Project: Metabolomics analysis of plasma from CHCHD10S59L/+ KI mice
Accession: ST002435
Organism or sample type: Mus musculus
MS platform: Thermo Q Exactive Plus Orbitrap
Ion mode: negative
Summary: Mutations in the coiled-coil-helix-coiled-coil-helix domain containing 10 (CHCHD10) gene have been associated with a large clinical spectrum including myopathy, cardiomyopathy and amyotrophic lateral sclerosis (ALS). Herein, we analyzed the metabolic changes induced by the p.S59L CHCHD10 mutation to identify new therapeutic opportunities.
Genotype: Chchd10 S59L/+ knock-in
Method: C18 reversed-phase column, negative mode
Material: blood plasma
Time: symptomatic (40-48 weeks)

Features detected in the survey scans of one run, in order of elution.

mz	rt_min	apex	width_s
101.060	6.31	4.9e5	55
289.974	6.32	3.2e5	58
158.081	6.33	3.0e5	5
146.053	6.34	4.4e5	51
118.926	6.35	2.8e5	2
118.926	6.37	2.8e5	4
117.918	6.39	2.4e5	17
144.045	6.39	6.0e5	5
276.157	6.41	3.2e5	6
262.141	6.41	1.9e5	6
61.987	6.41	3.1e5	33
96.968	6.42	3.3e5	2
119.034	6.43	3.5e5	38
169.014	6.44	2.7e5	3
118.926	6.46	2.7e5	4
190.054	6.46	2.4e5	4
119.034	6.48	3.8e5	3
259.130	6.49	7.8e5	4
118.926	6.49	2.8e5	3
171.066	6.50	1.5e5	37
219.087	6.51	6.2e5	27
96.968	6.51	3.5e5	130
222.077	6.52	1.6e5	4
118.926	6.53	3.0e5	2
285.182	6.53	1.7e5	4
102.956	6.56	2.5e5	30
226.070	6.59	1.7e5	4
118.926	6.60	2.8e5	3
337.145	6.60	2.9e5	3
398.159	6.62	2.2e5	3
212.093	6.62	1.8e5	3
118.926	6.66	2.7e5	3
144.923	6.69	8.9e5	138
118.926	6.71	2.8e5	4
136.871	6.73	3.5e5	129
202.108	6.73	6.2e5	4
118.926	6.76	2.9e5	2
289.051	6.77	2.7e5	4
321.149	6.77	9.7e5	3
182.045	6.78	8.7e5	3
250.034	6.78	5.6e5	3
123.031	6.78	4.0e5	3
122.024	6.78	2.0e5	7
430.185	6.86	2.1e5	3
127.039	6.86	3.3e5	4
132.867	6.87	3.7e5	60
118.926	6.89	3.1e5	6
244.119	6.90	4.9e5	5
216.981	6.91	4.1e5	9
438.154	6.92	1.8e5	4
118.926	6.92	2.7e5	1
279.102	6.93	5.7e5	4
146.960	6.93	3.4e5	81
293.115	6.95	4.7e5	3
118.926	6.96	2.8e5	3
251.114	6.96	2.4e5	8
143.070	6.99	2.1e5	3
118.926	7.01	2.9e5	2
158.081	7.01	8.6e5	4
117.918	7.02	2.6e5	39
146.960	7.02	3.6e5	3
118.926	7.02	2.9e5	1
134.874	7.03	2.8e5	184
118.926	7.04	2.7e5	1
146.960	7.04	3.2e5	7
109.028	7.04	3.1e5	11
118.926	7.06	2.6e5	1
157.050	7.07	1.6e5	7
144.923	7.08	9.5e5	11
61.987	7.11	3.3e5	76
277.977	7.11	2.4e5	4
368.979	7.11	2.4e5	4
314.026	7.11	2.1e5	4
379.092	7.11	2.0e5	3
236.010	7.11	3.5e5	4
355.000	7.11	2.1e5	4
340.984	7.11	2.0e5	4
308.009	7.12	3.5e5	4
189.076	7.12	1.8e5	48
322.974	7.12	1.6e5	4
215.868	7.14	8.1e5	161
180.861	7.14	1.7e5	175
268.081	7.15	1.7e5	8
234.077	7.16	1.5e5	3
117.918	7.17	2.7e5	13
351.124	7.18	1.9e5	4
261.008	7.20	2.6e5	6
118.926	7.22	2.6e5	1
244.119	7.26	4.2e5	7
132.867	7.27	3.8e5	22
118.926	7.28	2.9e5	3
201.076	7.28	3.3e5	19
118.926	7.29	2.9e5	1
314.173	7.30	1.9e5	3
302.056	7.30	1.6e5	3
111.080	7.31	2.4e5	3
317.021	7.31	1.7e5	3
118.926	7.31	3.0e5	4
363.027	7.31	2.2e5	3
308.073	7.31	1.7e5	3
203.092	7.32	1.9e5	12
351.124	7.32	1.5e5	4
180.033	7.33	5.9e5	8
118.926	7.39	3.0e5	3
217.017	7.39	2.6e5	5
131.070	7.40	3.0e5	3
117.918	7.41	3.0e5	15
201.889	7.44	1.8e5	13
132.867	7.45	3.6e5	9
118.926	7.47	3.1e5	5
317.092	7.47	2.1e5	7
170.082	7.49	2.6e5	5
246.992	7.49	1.9e5	6
412.175	7.52	2.0e5	3
243.135	7.55	5.4e5	4
202.018	7.55	2.3e5	5
202.108	7.55	1.8e5	4
203.056	7.55	2.0e5	17
118.926	7.56	2.8e5	5
107.049	7.56	1.9e5	4
146.960	7.56	4.0e5	27
217.017	7.57	1.6e5	5
151.039	7.57	1.6e5	4
118.926	7.60	3.0e5	2
285.135	7.61	1.8e5	7
331.141	7.62	2.9e5	7
330.987	7.63	1.6e5	4
328.990	7.64	2.8e5	4
315.157	7.65	1.7e5	4
118.926	7.65	2.9e5	4
190.928	7.65	2.8e5	415
200.986	7.65	1.9e5	7
103.039	7.67	1.6e5	85
90.932	7.67	2.2e5	95
295.140	7.68	3.4e5	4
118.926	7.69	2.9e5	1
181.048	7.69	4.9e5	26
216.124	7.69	2.1e5	3
235.072	7.70	3.1e5	4
118.926	7.71	2.7e5	1
160.069	7.71	2.8e5	26
401.203	7.73	1.8e5	3
186.113	7.73	4.9e5	19
118.926	7.74	2.9e5	2
188.092	7.74	2.8e5	4
452.170	7.76	4.5e5	3
178.977	7.76	1.9e5	299
299.198	7.76	1.8e5	3
327.073	7.77	8.6e5	4
260.054	7.77	5.4e5	4
118.926	7.77	2.9e5	1
74.023	7.77	1.7e5	4
444.201	7.78	1.6e5	3
244.119	7.78	1.6e5	8
118.926	7.78	3.0e5	2
117.918	7.79	3.2e5	14
257.115	7.79	1.6e5	17
102.956	7.81	3.1e5	83
233.103	7.81	2.6e5	10
171.066	7.81	1.6e5	11
118.926	7.81	2.7e5	2
146.960	7.82	3.7e5	13
165.019	7.83	2.7e5	47
212.093	7.84	3.1e5	5
258.135	7.84	2.4e5	4
118.926	7.85	2.9e5	2
93.033	7.86	2.3e5	2
118.926	7.87	3.2e5	2
226.070	7.89	2.2e5	4
114.933	7.91	6.0e5	59
240.979	7.91	3.9e5	9
93.033	7.91	3.3e5	5
118.926	7.91	3.0e5	2
336.073	7.91	6.2e5	4
250.072	7.91	1.8e5	13
290.035	7.93	2.9e5	4
173.990	7.93	1.9e5	9
294.096	7.93	1.6e5	3
135.044	7.94	3.0e5	4
319.113	7.95	2.1e5	4
474.212	7.95	6.6e5	5
442.185	7.97	5.0e5	5
241.119	7.97	7.9e5	3
118.926	7.97	3.0e5	5
283.083	7.98	1.7e5	4
452.170	7.99	3.0e5	4
260.151	8.00	1.6e5	3
185.081	8.00	4.4e5	8
199.058	8.00	2.0e5	9
203.092	8.02	3.8e5	9
213.077	8.02	2.2e5	10
233.103	8.03	4.0e5	5
190.050	8.03	1.9e5	4
118.926	8.03	2.9e5	3
365.139	8.04	1.6e5	3
223.181	8.06	7.4e5	62
146.960	8.06	4.1e5	16
250.112	8.06	3.5e5	4
383.159	8.07	1.9e5	4
258.135	8.08	2.8e5	4
